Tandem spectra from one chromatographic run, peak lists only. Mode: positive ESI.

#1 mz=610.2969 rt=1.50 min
strong (>30%): 610.299
weak (<5%): 358.878 546.961 593.684

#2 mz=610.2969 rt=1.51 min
strong (>30%): 610.295
medium (5-30%): 86.097 173.091 325.800 328.219 355.223 362.157 427.692 521.883 575.219 592.296 593.278
weak (<5%): 103.095 475.226

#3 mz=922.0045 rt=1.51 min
strong (>30%): 677.969 789.992 922.007
medium (5-30%): 321.923 566.950 657.976 696.983 901.003
weak (<5%): 565.971

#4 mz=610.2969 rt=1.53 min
strong (>30%): 610.297
medium (5-30%): 527.359 551.687

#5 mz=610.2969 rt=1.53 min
strong (>30%): 294.119 610.294
medium (5-30%): 64.977 198.077 290.151 322.173 325.236 328.219 422.131 438.883 507.321 574.270 593.278

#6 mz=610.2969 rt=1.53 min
strong (>30%): 86.095 108.042 135.043 151.069 217.001 610.291
medium (5-30%): 351.062
weak (<5%): 198.150

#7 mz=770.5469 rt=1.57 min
strong (>30%): 702.831 770.544
medium (5-30%): 397.278 653.672 702.770 736.179 744.477
weak (<5%): 319.049 441.309

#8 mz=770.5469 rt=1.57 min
strong (>30%): 215.138 328.222 341.215 454.303 484.230
medium (5-30%): 361.819 519.058 588.766 594.398 698.494 745.473 770.543
weak (<5%): 526.674

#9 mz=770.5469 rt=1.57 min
strong (>30%): 215.138 328.221 451.187
medium (5-30%): 187.143 227.171 284.200 329.227 422.262 489.091 535.266 726.462
weak (<5%): 481.368 583.399

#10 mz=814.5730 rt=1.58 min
strong (>30%): 102.090 187.141 215.139 314.233 324.228
medium (5-30%): 86.060 129.100 188.144 199.142 216.146 306.123 328.221 410.937 423.290 424.292 425.271 441.303 814.565
weak (<5%): 284.321

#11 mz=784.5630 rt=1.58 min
strong (>30%): 784.561
weak (<5%): 187.141 259.213 334.679 423.291 441.295 593.404 648.373 696.607

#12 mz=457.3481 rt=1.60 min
strong (>30%): 457.348
medium (5-30%): 89.060 171.149 412.302 432.258 432.918 433.256
weak (<5%): 157.133 199.144 369.747 400.909 433.815

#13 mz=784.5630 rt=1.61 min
strong (>30%): 784.565
medium (5-30%): 441.305
weak (<5%): 328.223 498.331 508.349 732.234 732.713

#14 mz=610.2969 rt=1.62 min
strong (>30%): 610.298
medium (5-30%): 86.095 171.148 205.048
weak (<5%): 118.089 438.300 452.708 471.181 548.203 592.284

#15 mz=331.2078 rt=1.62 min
strong (>30%): 284.887 287.144 331.206
medium (5-30%): 132.984 241.788 314.213

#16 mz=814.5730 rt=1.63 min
strong (>30%): 814.574
weak (<5%): 611.400

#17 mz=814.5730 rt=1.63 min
strong (>30%): 100.077 187.143 215.141 328.222 384.261 441.304 442.310
medium (5-30%): 290.229 297.083 330.220 331.147 357.246 413.287 466.308
weak (<5%): 367.253 788.345

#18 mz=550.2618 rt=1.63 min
strong (>30%): 550.262
medium (5-30%): 246.147 394.133 522.265
weak (<5%): 80.961 515.213

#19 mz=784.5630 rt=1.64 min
strong (>30%): 784.565
weak (<5%): 310.216 328.219 356.255 441.303 654.628 655.475 670.406 767.459 771.576

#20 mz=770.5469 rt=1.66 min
strong (>30%): 418.827 770.546
medium (5-30%): 362.923 727.182 744.488 754.546
weak (<5%): 526.371

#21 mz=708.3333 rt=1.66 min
strong (>30%): 708.333
medium (5-30%): 436.168

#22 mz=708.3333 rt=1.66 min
strong (>30%): 708.331
medium (5-30%): 337.149 390.817 465.520
weak (<5%): 692.348

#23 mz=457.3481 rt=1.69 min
strong (>30%): 412.288 457.350
medium (5-30%): 174.160 259.209 432.253 438.777
weak (<5%): 433.271

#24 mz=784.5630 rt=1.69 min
strong (>30%): 784.562
medium (5-30%): 707.610
weak (<5%): 328.226 457.352 683.915 739.551 741.516 778.431

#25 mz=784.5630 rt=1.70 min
strong (>30%): 58.064 129.102 187.146 215.137 328.220 340.221 341.254 344.264 370.250 386.240 441.306 442.310 484.306 509.353 511.369 526.372 527.361 739.512 784.565
medium (5-30%): 260.215 268.191 312.234 398.274 413.277 499.341 526.283 611.400 740.504

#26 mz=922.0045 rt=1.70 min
strong (>30%): 922.007
medium (5-30%): 228.908 789.984 876.678 879.464 883.591

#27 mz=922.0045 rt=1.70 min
strong (>30%): 922.006
medium (5-30%): 521.235 542.797 565.960

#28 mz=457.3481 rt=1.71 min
strong (>30%): 311.167 457.347
medium (5-30%): 174.158 255.124 256.908 420.279

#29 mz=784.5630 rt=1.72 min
strong (>30%): 784.563
weak (<5%): 593.397 715.068

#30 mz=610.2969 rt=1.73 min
strong (>30%): 610.299
medium (5-30%): 537.704 592.643 594.254
weak (<5%): 526.355

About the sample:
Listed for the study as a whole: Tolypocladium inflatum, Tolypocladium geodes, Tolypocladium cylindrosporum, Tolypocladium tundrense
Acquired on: 6545 Q-TOF LC/MS
Preparation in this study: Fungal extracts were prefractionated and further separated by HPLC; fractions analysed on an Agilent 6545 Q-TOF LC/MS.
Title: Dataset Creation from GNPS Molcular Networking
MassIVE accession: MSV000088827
